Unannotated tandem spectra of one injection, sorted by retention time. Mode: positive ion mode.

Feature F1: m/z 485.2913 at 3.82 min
319.237 -> 37
337.255 -> 65
338.257 -> 40
412.288 -> 41
413.284 -> 100
430.297 -> 34
432.451 -> 33
448.304 -> 83
466.314 -> 55
470.291 -> 44

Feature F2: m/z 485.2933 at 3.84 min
227.144 -> 64
337.251 -> 58
412.281 -> 100
413.278 -> 39
430.292 -> 45
431.300 -> 69
448.308 -> 60
466.312 -> 95
467.323 -> 39
470.285 -> 38

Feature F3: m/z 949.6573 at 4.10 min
412.282 -> 53
430.294 -> 20
431.296 -> 11
448.299 -> 15
466.314 -> 31
484.337 -> 11
488.297 -> 100
489.300 -> 18
931.629 -> 16
932.617 -> 21

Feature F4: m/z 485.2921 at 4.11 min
319.242 -> 28
337.253 -> 47
412.282 -> 100
413.270 -> 30
430.293 -> 33
431.297 -> 32
448.299 -> 38
466.318 -> 63
467.318 -> 31
485.290 -> 62

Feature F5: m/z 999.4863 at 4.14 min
504.254 -> 3
660.301 -> 4
661.290 -> 3
723.337 -> 3
882.392 -> 3
955.444 -> 6
956.448 -> 4
981.467 -> 3
982.473 -> 3
999.476 -> 100

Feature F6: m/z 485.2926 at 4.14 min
227.144 -> 45
320.248 -> 35
337.253 -> 71
412.282 -> 64
413.285 -> 73
430.295 -> 100
448.304 -> 49
466.317 -> 97
467.321 -> 53
485.288 -> 80

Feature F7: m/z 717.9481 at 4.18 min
337.253 -> 25
412.282 -> 95
413.287 -> 23
430.296 -> 23
466.315 -> 46
467.317 -> 16
504.262 -> 100
505.265 -> 26
522.271 -> 17
717.942 -> 40

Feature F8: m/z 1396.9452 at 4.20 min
412.282 -> 32
430.293 -> 52
431.302 -> 25
448.303 -> 25
466.316 -> 100
467.313 -> 23
931.618 -> 59
932.629 -> 33
933.627 -> 13
934.634 -> 13

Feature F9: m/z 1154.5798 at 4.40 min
235.129 -> 11
251.148 -> 6
436.247 -> 8
499.227 -> 7
981.479 -> 16
982.472 -> 10
983.446 -> 6
1140.590 -> 5
1154.569 -> 100

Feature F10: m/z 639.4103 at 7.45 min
154.014 -> 7
295.120 -> 6
375.193 -> 6
639.405 -> 100

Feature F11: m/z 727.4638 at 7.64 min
375.247 -> 4
405.201 -> 6
439.027 -> 7
612.374 -> 7
723.506 -> 4
724.502 -> 5
725.438 -> 7
727.458 -> 100

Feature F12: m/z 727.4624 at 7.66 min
115.039 -> 4
248.205 -> 3
375.252 -> 15
376.257 -> 10
422.889 -> 3
465.334 -> 3
613.359 -> 3
711.276 -> 3
725.443 -> 4
727.457 -> 100

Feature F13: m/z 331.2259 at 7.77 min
91.055 -> 6
239.231 -> 7
240.268 -> 7
281.192 -> 7
309.231 -> 7
329.211 -> 6
331.226 -> 100

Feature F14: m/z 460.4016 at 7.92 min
121.065 -> 12
186.088 -> 5
203.068 -> 5
236.153 -> 7
315.179 -> 18
316.190 -> 6
385.104 -> 6
441.319 -> 10
442.325 -> 17
460.399 -> 100

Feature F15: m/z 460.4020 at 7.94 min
156.080 -> 9
315.186 -> 12
315.223 -> 7
323.897 -> 6
337.168 -> 11
381.681 -> 6
440.333 -> 7
441.319 -> 12
458.243 -> 6
460.400 -> 100

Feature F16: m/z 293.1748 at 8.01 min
181.047 -> 6
277.184 -> 5
291.121 -> 5
293.171 -> 100

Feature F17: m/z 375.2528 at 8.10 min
113.061 -> 4
119.090 -> 4
133.124 -> 5
143.070 -> 3
249.115 -> 4
261.177 -> 4
278.182 -> 3
298.082 -> 5
315.088 -> 4
375.250 -> 100

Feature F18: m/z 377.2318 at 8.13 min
208.858 -> 6
284.207 -> 7
290.139 -> 6
321.164 -> 7
375.248 -> 100
377.230 -> 76

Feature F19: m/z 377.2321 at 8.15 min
178.885 -> 7
195.124 -> 6
308.193 -> 7
339.218 -> 5
363.001 -> 7
375.252 -> 91
377.229 -> 100

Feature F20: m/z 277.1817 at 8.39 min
105.071 -> 77
121.101 -> 73
135.116 -> 54
137.061 -> 56
149.132 -> 79
163.146 -> 76
207.139 -> 100
235.169 -> 52
242.197 -> 49
259.208 -> 52

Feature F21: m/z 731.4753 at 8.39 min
97.100 -> 7
375.254 -> 12
377.230 -> 100
378.232 -> 20
431.195 -> 8
507.251 -> 8
561.237 -> 7
592.537 -> 12
596.839 -> 8
729.569 -> 9

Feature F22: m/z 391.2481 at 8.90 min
134.093 -> 3
149.024 -> 3
150.022 -> 4
151.871 -> 4
181.097 -> 4
313.178 -> 4
388.246 -> 10
388.452 -> 4
389.243 -> 16
391.246 -> 100

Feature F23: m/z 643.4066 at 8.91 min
319.216 -> 10
325.205 -> 6
341.179 -> 100
342.181 -> 32
343.189 -> 10
344.194 -> 5
359.188 -> 15
360.190 -> 10
499.838 -> 5
641.387 -> 6

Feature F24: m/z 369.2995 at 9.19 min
253.116 -> 7
312.190 -> 8
329.205 -> 9
331.005 -> 6
367.170 -> 8
367.224 -> 27
369.298 -> 100

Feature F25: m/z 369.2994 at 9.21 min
144.974 -> 8
197.088 -> 7
256.295 -> 6
295.021 -> 8
309.189 -> 8
329.198 -> 6
347.947 -> 8
367.221 -> 64
367.276 -> 10
369.297 -> 100

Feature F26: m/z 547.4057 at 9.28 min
293.180 -> 53
311.187 -> 100
312.193 -> 49
329.195 -> 66
433.200 -> 17
461.194 -> 30
475.212 -> 17
521.249 -> 30
522.259 -> 23
547.402 -> 31

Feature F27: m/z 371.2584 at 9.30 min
105.074 -> 4
119.086 -> 5
120.093 -> 5
140.090 -> 5
171.119 -> 6
195.111 -> 5
355.076 -> 5
369.187 -> 5
369.239 -> 33
371.254 -> 100

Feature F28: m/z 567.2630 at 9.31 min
311.157 -> 26
311.193 -> 9
312.165 -> 11
367.203 -> 14
375.250 -> 10
436.223 -> 15
476.225 -> 15
505.259 -> 10
523.265 -> 11
567.261 -> 100

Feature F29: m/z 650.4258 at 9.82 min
335.218 -> 100
336.222 -> 34
337.225 -> 9
543.266 -> 16
549.475 -> 8
633.407 -> 8
635.439 -> 7
647.503 -> 7
648.440 -> 7
650.421 -> 12

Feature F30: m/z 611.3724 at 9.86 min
131.087 -> 8
147.043 -> 8
357.235 -> 14
375.220 -> 8
419.276 -> 92
420.278 -> 31
499.241 -> 100
500.243 -> 20
609.271 -> 10
611.368 -> 56

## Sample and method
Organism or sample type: Cyanobacteria
Instrument: maXis
Preparation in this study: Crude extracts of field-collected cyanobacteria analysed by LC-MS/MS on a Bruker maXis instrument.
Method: maXis LC-MS/MS
Material: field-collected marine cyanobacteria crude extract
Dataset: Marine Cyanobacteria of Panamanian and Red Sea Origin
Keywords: cyanobacteria
